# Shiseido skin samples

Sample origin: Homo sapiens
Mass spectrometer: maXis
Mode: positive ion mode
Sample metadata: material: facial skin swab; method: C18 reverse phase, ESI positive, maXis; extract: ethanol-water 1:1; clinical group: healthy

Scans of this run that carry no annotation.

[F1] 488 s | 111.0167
dominant (>50%): [98.0128 101.9474]

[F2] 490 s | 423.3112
major (15-50%): [167.0348 189.0090 284.8176 378.9153 389.8290]
dominant (>50%): [153.0577 281.2373 329.1185 377.2159 395.2272]

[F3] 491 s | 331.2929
major (15-50%): [162.9051]
dominant (>50%): [95.0145 117.0680 249.2528 250.1775 276.0707 295.2265 313.2518 313.2862 329.2334]

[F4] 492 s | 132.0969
minor (4-15%): [115.9624]
major (15-50%): [86.0944 111.0206 112.0194 118.9636]
dominant (>50%): [109.0165 132.0995]

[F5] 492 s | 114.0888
trace (<4%): [111.3809]
major (15-50%): [86.0576 102.5104]
dominant (>50%): [114.0903]

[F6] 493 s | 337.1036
minor (4-15%): [259.8555 270.7071 310.2961]
major (15-50%): [111.0066 201.0764 266.1313]
dominant (>50%): [337.1003]

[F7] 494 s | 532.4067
minor (4-15%): [183.2121 198.1540 275.1155 373.2824 397.2112 497.3807 497.5013 530.6909]
major (15-50%): [372.2795]
dominant (>50%): [371.2784]

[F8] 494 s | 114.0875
major (15-50%): [114.1078]
dominant (>50%): [114.0891]

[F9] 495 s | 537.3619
dominant (>50%): [145.0676 225.1309 277.9070 278.1188 281.2958 365.8166 371.3634 373.2783 407.0292 429.8500]

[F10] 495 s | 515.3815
minor (4-15%): [190.0413 205.0837 245.9835 349.0222 373.2859 453.8721]
major (15-50%): [99.1175 371.3341 372.2835]
dominant (>50%): [371.2760]

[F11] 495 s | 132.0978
minor (4-15%): [111.0296 116.0769]
major (15-50%): [86.9416 116.9705 128.9632]
dominant (>50%): [86.0929 115.9640 118.9631]

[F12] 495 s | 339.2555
major (15-50%): [295.0710]
dominant (>50%): [251.1382 256.2616 291.8596 314.3844]

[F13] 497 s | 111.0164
minor (4-15%): [101.1381]
major (15-50%): [88.0068]
dominant (>50%): [100.0136 101.0076]

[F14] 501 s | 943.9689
major (15-50%): [233.1121 344.8243 359.2581 363.9278 413.3263 554.4373 807.5847]
dominant (>50%): [89.0626 414.2741 772.5086]

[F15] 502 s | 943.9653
dominant (>50%): [199.1678 207.0661 282.8337 291.8022 382.8246 604.7363 611.4235 815.6593 869.9664 928.6096]

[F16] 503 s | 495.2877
dominant (>50%): [160.9082 173.1586 242.8456 283.1789 329.1906 347.9352 413.2817 426.6985 440.9306 492.3857]

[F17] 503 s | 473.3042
major (15-50%): [171.0198 188.0226 249.0822 305.1246 361.1851 386.9026 424.7388 467.9953]
dominant (>50%): [417.2611 473.3070]

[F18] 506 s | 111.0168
major (15-50%): [97.9546]
dominant (>50%): [97.0076 107.0138]

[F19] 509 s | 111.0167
dominant (>50%): [88.0006 97.0095]

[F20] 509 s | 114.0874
major (15-50%): [102.5070]
dominant (>50%): [114.0909]

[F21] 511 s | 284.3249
minor (4-15%): [248.0517]
major (15-50%): [224.0768 237.9050 280.9047]
dominant (>50%): [261.8987 279.9029]

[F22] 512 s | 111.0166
major (15-50%): [90.5105 100.5070 106.0143]
dominant (>50%): [99.5098 109.5134]

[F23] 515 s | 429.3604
dominant (>50%): [97.0637 177.1375 248.8820 259.9221 319.2961 363.8276 370.3166 385.8237 393.3606 412.3426]

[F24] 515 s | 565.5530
minor (4-15%): [155.1199 299.3010 311.3401 328.3341 444.6933 563.3779]
major (15-50%): [299.3370 309.3196]
dominant (>50%): [282.2770 310.3091]

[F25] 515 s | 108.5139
dominant (>50%): [107.9641]

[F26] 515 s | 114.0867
major (15-50%): [97.0618 110.5126]
dominant (>50%): [114.0903]

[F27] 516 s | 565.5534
minor (4-15%): [283.2799 309.3237]
major (15-50%): [281.2945 299.3061 300.3129 311.3103 327.3394 328.3392]
dominant (>50%): [282.2791 310.3120]

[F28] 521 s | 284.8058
major (15-50%): [216.8909 235.8780 272.2291]
dominant (>50%): [215.1029 216.9163 239.1425 255.9041 279.8977 283.1545 283.1988]

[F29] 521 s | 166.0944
minor (4-15%): [76.0436 124.1379]
major (15-50%): [124.0843]
dominant (>50%): [166.0959]

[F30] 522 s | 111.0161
dominant (>50%): [97.0088 106.0136]

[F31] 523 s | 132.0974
major (15-50%): [86.0979]
dominant (>50%): [111.0199 116.9700 117.9565]

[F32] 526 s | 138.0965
minor (4-15%): [137.9629]
major (15-50%): [137.0691 138.0667]
dominant (>50%): [137.1048 138.0993]

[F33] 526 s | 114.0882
minor (4-15%): [113.1136]
dominant (>50%): [114.0903]

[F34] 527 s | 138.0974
major (15-50%): [137.0708 138.0680]
dominant (>50%): [137.1057 138.0988]

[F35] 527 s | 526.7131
minor (4-15%): [152.8329 191.8994 192.9009 337.2039 408.7243 523.6172]
major (15-50%): [208.9085 219.1064 357.6710]
dominant (>50%): [190.9013]

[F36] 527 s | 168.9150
dominant (>50%): [110.0578 142.0627 150.0403 150.0913]

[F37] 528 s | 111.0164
major (15-50%): [100.0203]
dominant (>50%): [101.0112]

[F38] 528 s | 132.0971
minor (4-15%): [113.0126]
major (15-50%): [100.9571]
dominant (>50%): [86.0970 100.0186 115.9618 116.9686 117.9622 125.9553]

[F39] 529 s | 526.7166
major (15-50%): [140.0652 185.8898 188.9383 384.7799 402.0280 439.7967 450.7307 469.4638 474.9264]
dominant (>50%): [190.8996]

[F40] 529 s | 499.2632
dominant (>50%): [190.9032 249.9142 262.9962 299.8695 394.8020 452.7506 470.7171 476.9916 483.4305 497.3841]

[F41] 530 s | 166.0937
major (15-50%): [125.0791 127.1225 137.0970 149.1024]
dominant (>50%): [124.0839 166.0940]

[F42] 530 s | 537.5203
minor (4-15%): [107.0667 167.1536 250.9731 264.9333 284.2840 421.2444]
major (15-50%): [281.2928 283.2762 299.3042]
dominant (>50%): [282.2778]

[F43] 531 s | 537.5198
trace (<4%): [254.2479 310.3160 449.1689 503.1036]
minor (4-15%): [281.2912 301.3152 519.5249]
major (15-50%): [283.2797 299.3047]
dominant (>50%): [282.2777]

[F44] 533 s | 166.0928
trace (<4%): [140.1037 149.0752]
minor (4-15%): [124.0839 132.0809]
major (15-50%): [109.0724 125.0787 138.1013]
dominant (>50%): [166.0965]

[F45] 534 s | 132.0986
major (15-50%): [121.0235 126.9679]
dominant (>50%): [86.0958]

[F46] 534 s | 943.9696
dominant (>50%): [197.9012 306.0231 559.5185 563.3766 590.9460 605.3738 608.0961 614.7441 745.5547 801.5878]

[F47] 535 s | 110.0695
major (15-50%): [79.9971]
dominant (>50%): [110.0720]

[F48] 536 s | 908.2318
major (15-50%): [99.0775 268.9826 356.0616 430.0883 696.4906 906.2562]
dominant (>50%): [299.0598 355.0695 359.0270 429.0975]

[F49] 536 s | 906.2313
major (15-50%): [310.8062 359.0322 384.9472 429.0827 452.1718 737.0510]
dominant (>50%): [225.0429 239.0925 355.0682 431.0844]

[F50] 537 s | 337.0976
minor (4-15%): [81.0413]
major (15-50%): [214.1317 280.1609 291.0860]
dominant (>50%): [337.1009]

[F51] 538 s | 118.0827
dominant (>50%): [118.0847]

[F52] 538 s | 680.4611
major (15-50%): [383.1313 439.2032 440.2054 552.3210 608.3817 655.7795 664.4578]
dominant (>50%): [495.2644 551.3340 663.4565]

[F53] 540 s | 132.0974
minor (4-15%): [108.6736]
major (15-50%): [86.0935 108.5152]
dominant (>50%): [132.1006]

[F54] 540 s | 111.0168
minor (4-15%): [111.0548]
major (15-50%): [111.0704]
dominant (>50%): [110.0694 111.0927]

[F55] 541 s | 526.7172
minor (4-15%): [261.1370 313.2538 429.5124]
major (15-50%): [192.8991 200.2254 282.2740]
dominant (>50%): [190.8999]

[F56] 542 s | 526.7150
major (15-50%): [117.1103 190.9258 209.9135 230.9315 231.9397 342.7668 371.2196 384.2012 524.3794]
dominant (>50%): [190.9040]

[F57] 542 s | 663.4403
major (15-50%): [284.8201 327.0740 335.8371 383.1458 496.2683]
dominant (>50%): [227.2023 439.1950 495.2563 551.3357 607.4006]

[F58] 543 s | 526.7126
minor (4-15%): [227.1917]
major (15-50%): [113.1232 193.0770 208.9147 321.8685 324.8459 327.7724 358.8199 506.3403]
dominant (>50%): [190.9010]

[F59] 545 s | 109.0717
minor (4-15%): [97.0064]
major (15-50%): [90.5048]
dominant (>50%): [109.0741]

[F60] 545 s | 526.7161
major (15-50%): [107.9600 201.0858 208.9105 219.1073 264.9900 280.9467 290.8954 377.8640 422.8486]
dominant (>50%): [190.9005]

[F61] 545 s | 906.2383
major (15-50%): [226.0372 285.0129 357.0665 415.0514]
dominant (>50%): [299.0541 341.0180 355.0703 359.0358 429.0856 904.6307]

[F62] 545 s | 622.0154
major (15-50%): [171.0683 216.1038 287.9503 309.9504 311.9456 393.9702 558.0082 602.9383 619.4401]
dominant (>50%): [540.0038]

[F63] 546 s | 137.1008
dominant (>50%): [95.0580]

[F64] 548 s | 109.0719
major (15-50%): [91.0497 100.5112]
dominant (>50%): [109.0751]

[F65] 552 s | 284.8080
major (15-50%): [151.1080]
dominant (>50%): [80.9454 139.1066 233.9045 267.0913 267.1115 279.9011 281.8988 282.8969 283.2318]

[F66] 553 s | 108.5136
dominant (>50%): [98.0101]

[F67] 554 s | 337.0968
dominant (>50%): [137.0594 203.1535 252.1771 258.9071 293.1956]

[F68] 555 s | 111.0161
dominant (>50%): [85.0378 97.0056 101.0117]

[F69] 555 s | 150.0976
major (15-50%): [82.9445 110.0817 133.9338]
dominant (>50%): [150.0983]

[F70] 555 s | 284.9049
major (15-50%): [261.8945 262.8867 281.7594]
dominant (>50%): [80.9431 193.8740 253.9062 279.9072 280.9091 281.8952 283.1488]

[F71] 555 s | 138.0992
major (15-50%): [96.0636]
dominant (>50%): [138.1028]

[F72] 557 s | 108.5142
dominant (>50%): [106.5978]

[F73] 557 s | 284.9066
major (15-50%): [205.8831 235.8964 257.8876]
dominant (>50%): [125.0698 234.8528 260.1650 263.8948 279.9084 281.8972 283.1800]

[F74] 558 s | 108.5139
dominant (>50%): [90.5020]

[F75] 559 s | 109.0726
minor (4-15%): [100.5080]
dominant (>50%): [109.0738]

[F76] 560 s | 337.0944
major (15-50%): [209.1950 283.0174 335.2137]
dominant (>50%): [138.0461 184.8884 190.9467 258.1505 293.1727]

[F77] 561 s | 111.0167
major (15-50%): [93.0499 99.9844]
dominant (>50%): [97.9535]

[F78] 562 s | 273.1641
minor (4-15%): [236.8594]
major (15-50%): [104.0704 256.0844 271.2910]
dominant (>50%): [273.1677]

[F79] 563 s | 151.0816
major (15-50%): [82.9451 110.0993 118.9650 123.0883 132.0808 151.0793]
dominant (>50%): [109.0748]

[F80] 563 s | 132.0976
trace (<4%): [86.1217]
minor (4-15%): [86.0966 98.9593 111.0201 112.9514 115.9623 116.9715]
major (15-50%): [101.0091 109.0197]
dominant (>50%): [132.0990]

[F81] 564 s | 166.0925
minor (4-15%): [80.9461 147.0870]
major (15-50%): [124.0897 149.0731]
dominant (>50%): [166.0949]

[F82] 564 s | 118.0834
dominant (>50%): [118.0847]

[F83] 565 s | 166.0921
major (15-50%): [107.9656 125.0700]
dominant (>50%): [124.0856]

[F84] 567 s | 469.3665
major (15-50%): [123.0769 226.0993 231.9935 241.1396 280.9519 287.1778 295.2745 341.2998 409.2364]
dominant (>50%): [467.3694]

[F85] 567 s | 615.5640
major (15-50%): [206.8925]
dominant (>50%): [167.0685 226.9500 249.1420 276.8817 336.2421 387.7706 449.2585 511.7534 613.3541]

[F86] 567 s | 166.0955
major (15-50%): [110.0752]
dominant (>50%): [107.0598 124.0875 148.0814]

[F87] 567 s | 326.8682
major (15-50%): [90.9767 105.0311 207.1581 221.9886 252.9084 279.9486 325.1348 325.2773]
dominant (>50%): [158.9640]

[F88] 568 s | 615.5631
dominant (>50%): [279.9916 280.8840 284.8195 311.0819 341.2965 387.7696 426.1418 445.8893 448.8350 612.9783]

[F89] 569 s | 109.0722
minor (4-15%): [108.0831]
dominant (>50%): [109.0745]

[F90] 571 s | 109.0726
minor (4-15%): [108.5185]
dominant (>50%): [109.0740]

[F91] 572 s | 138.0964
major (15-50%): [121.0938]
dominant (>50%): [138.0996]

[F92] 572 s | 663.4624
dominant (>50%): [173.0647 208.9110 267.1268 304.1518 361.9236 390.7790 397.2672 475.3475 497.3928 661.5447]

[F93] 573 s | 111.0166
dominant (>50%): [99.5098 108.5138]

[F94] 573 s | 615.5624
dominant (>50%): [101.0722 272.1634 294.9484 298.9689 372.9344 387.8721 395.9670 455.9693 465.3656 612.8423]

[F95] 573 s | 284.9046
dominant (>50%): [113.0918 196.0953 216.9276 242.9990 261.8943 283.1176]

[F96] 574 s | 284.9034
dominant (>50%): [80.9472 151.0889 170.9678 176.9737 181.9727 220.8598 224.8620 261.0078 261.9030 266.1979]

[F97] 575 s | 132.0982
minor (4-15%): [108.9132]
major (15-50%): [86.0952 100.0154 115.9631 118.9683]
dominant (>50%): [132.1013]

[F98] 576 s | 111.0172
major (15-50%): [110.1027 111.0691]
dominant (>50%): [110.0716 111.0893]

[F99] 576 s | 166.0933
major (15-50%): [91.0514 148.0867]
dominant (>50%): [124.0846]

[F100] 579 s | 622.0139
dominant (>50%): [161.0771 258.8010 259.1329 288.8360 289.9513 289.9961 290.9202 336.9967 577.1622 594.6950]
